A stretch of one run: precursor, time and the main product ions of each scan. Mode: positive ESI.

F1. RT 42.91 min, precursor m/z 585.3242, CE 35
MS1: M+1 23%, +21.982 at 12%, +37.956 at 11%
strong (>30%): 230.151
medium (5-30%): 213.101 356.066 452.296 453.302 518.388 566.498 567.415

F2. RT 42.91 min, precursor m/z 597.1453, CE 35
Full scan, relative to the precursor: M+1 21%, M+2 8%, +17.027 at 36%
strong (>30%): 255.129 288.065 405.915 450.517 467.199 578.491 579.595 588.047
medium (5-30%): 180.928 207.031 286.999 289.079 515.814 572.485

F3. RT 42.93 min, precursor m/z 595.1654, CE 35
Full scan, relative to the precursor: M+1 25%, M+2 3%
strong (>30%): 287.072 449.109
medium (5-30%): 572.243
weak (<5%): 432.866 534.987 577.077 585.941

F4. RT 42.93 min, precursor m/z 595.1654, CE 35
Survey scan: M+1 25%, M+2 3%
strong (>30%): 255.197 286.997 288.091 289.067 450.113 535.478 572.829
medium (5-30%): 435.157 451.216 496.477 536.124 561.019 578.735 579.654

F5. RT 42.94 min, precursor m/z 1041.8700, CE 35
strong (>30%): 878.177 879.033
medium (5-30%): 642.390 657.570 713.190 714.225 812.585 869.905 898.874 921.416 964.615 1005.201
weak (<5%): 1007.263

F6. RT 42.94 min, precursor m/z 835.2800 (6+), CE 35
strong (>30%): 879.789 902.397
medium (5-30%): 801.930 916.539 939.262 940.181 961.878 962.524 1099.020 1099.678 1935.271 1943.937
weak (<5%): 876.310 1983.452

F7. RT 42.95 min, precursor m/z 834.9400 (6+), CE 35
strong (>30%): 879.594 902.281
medium (5-30%): 801.737 876.149 916.465 939.190 961.857 1099.046 1099.683 1924.336 1957.490 1975.713 1996.107
weak (<5%): 1956.816

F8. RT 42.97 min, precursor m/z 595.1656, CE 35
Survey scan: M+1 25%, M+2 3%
strong (>30%): 287.178 449.146
medium (5-30%): 559.101
weak (<5%): 499.566

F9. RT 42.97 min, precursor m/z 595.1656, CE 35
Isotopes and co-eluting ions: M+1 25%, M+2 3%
strong (>30%): 287.043 288.067 289.032 448.929 450.098 451.063 456.980 527.247 535.480 572.966 578.380 582.983
medium (5-30%): 255.112 526.525

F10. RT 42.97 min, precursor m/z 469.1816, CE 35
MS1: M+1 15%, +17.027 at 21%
strong (>30%): 451.148
medium (5-30%): 349.188 415.240 433.153
weak (<5%): 325.114

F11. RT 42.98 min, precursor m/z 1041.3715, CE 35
strong (>30%): 877.993 878.617 898.645
medium (5-30%): 714.408 812.405 821.260 869.193 964.552 979.436 1017.442

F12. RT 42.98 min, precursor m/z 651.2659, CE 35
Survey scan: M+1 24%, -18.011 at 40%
strong (>30%): 589.258 633.188
medium (5-30%): 607.054
weak (<5%): 489.420

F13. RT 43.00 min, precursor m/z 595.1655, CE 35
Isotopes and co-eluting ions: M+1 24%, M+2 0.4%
strong (>30%): 287.155 449.105
weak (<5%): 526.404 572.285 585.920

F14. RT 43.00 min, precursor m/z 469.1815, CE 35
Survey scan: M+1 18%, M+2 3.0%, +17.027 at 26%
strong (>30%): 451.188
medium (5-30%): 325.170 349.210 433.173
weak (<5%): 415.247

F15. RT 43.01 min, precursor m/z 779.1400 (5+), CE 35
strong (>30%): 763.074 766.502 897.883 900.060 904.553 905.374 941.400 949.007 1981.353
medium (5-30%): 900.820 931.185 936.803 937.431 1984.240

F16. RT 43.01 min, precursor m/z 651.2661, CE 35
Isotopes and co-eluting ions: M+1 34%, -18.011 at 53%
strong (>30%): 589.286 633.129
medium (5-30%): 607.176 615.341

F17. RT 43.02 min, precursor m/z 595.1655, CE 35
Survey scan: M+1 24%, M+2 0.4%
strong (>30%): 287.116 288.102 449.041 450.038 535.108 572.346 584.405
medium (5-30%): 431.161 487.217 526.533 563.830 566.166 585.031 589.882

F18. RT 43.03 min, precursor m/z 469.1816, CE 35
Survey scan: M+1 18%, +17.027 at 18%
strong (>30%): 451.182
medium (5-30%): 349.252 415.257 433.264
weak (<5%): 325.210

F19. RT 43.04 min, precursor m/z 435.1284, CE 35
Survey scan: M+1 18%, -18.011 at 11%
strong (>30%): 273.173 417.159
medium (5-30%): 315.217 339.081 369.043 381.067 399.049

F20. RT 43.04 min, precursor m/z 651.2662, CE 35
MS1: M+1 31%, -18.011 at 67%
strong (>30%): 589.281 633.109
medium (5-30%): 607.076 615.219

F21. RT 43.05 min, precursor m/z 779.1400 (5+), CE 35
strong (>30%): 760.854 762.979 766.414 897.885 900.445 904.779 905.766 937.220 941.512 949.046
medium (5-30%): 764.005 932.259 945.650 955.843

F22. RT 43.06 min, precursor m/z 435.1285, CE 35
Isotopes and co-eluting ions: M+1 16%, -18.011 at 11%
strong (>30%): 273.144 417.164
medium (5-30%): 315.183 339.236 369.058 381.126 399.155

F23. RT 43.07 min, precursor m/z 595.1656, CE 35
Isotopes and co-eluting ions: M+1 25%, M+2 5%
strong (>30%): 287.127 288.183 449.163 450.155 526.663 534.970 572.539 584.686
medium (5-30%): 242.898 420.497 487.302 535.688 575.231 582.172

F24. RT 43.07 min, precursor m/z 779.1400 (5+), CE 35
strong (>30%): 762.811 766.317 900.512 904.723 905.493 936.950 949.308 1956.295 1969.218
medium (5-30%): 760.639 764.300 898.407 926.931 948.621

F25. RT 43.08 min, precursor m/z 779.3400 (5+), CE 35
strong (>30%): 762.877 766.487 904.552 905.506 936.929 941.457 949.020 1995.426
medium (5-30%): 760.836 899.961 900.878 931.281 956.081 1964.651

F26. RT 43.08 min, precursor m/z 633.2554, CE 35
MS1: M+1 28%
strong (>30%): 615.301
weak (<5%): 589.242

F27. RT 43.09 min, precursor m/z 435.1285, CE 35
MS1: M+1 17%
strong (>30%): 273.079 417.053
medium (5-30%): 315.110 339.237 369.175 381.133 399.182

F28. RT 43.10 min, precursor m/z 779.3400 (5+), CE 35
strong (>30%): 763.165 766.507 900.474 904.358 904.970 905.628 936.907 941.636 948.604 949.295
medium (5-30%): 760.062 760.884 898.218 1947.201

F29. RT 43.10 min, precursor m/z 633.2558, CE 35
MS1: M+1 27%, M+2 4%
strong (>30%): 615.286

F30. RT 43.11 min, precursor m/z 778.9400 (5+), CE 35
strong (>30%): 766.326 905.305 936.861 948.786
medium (5-30%): 747.796 760.575 762.766 764.120 897.891 900.128 904.303 931.115 941.205 955.902

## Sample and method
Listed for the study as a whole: food metagenome, blank sample
Instrument: LTQ-FT (Thermo Fisher Scientific)
Sample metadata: food: Tofu; organism: food metagenome
Dataset: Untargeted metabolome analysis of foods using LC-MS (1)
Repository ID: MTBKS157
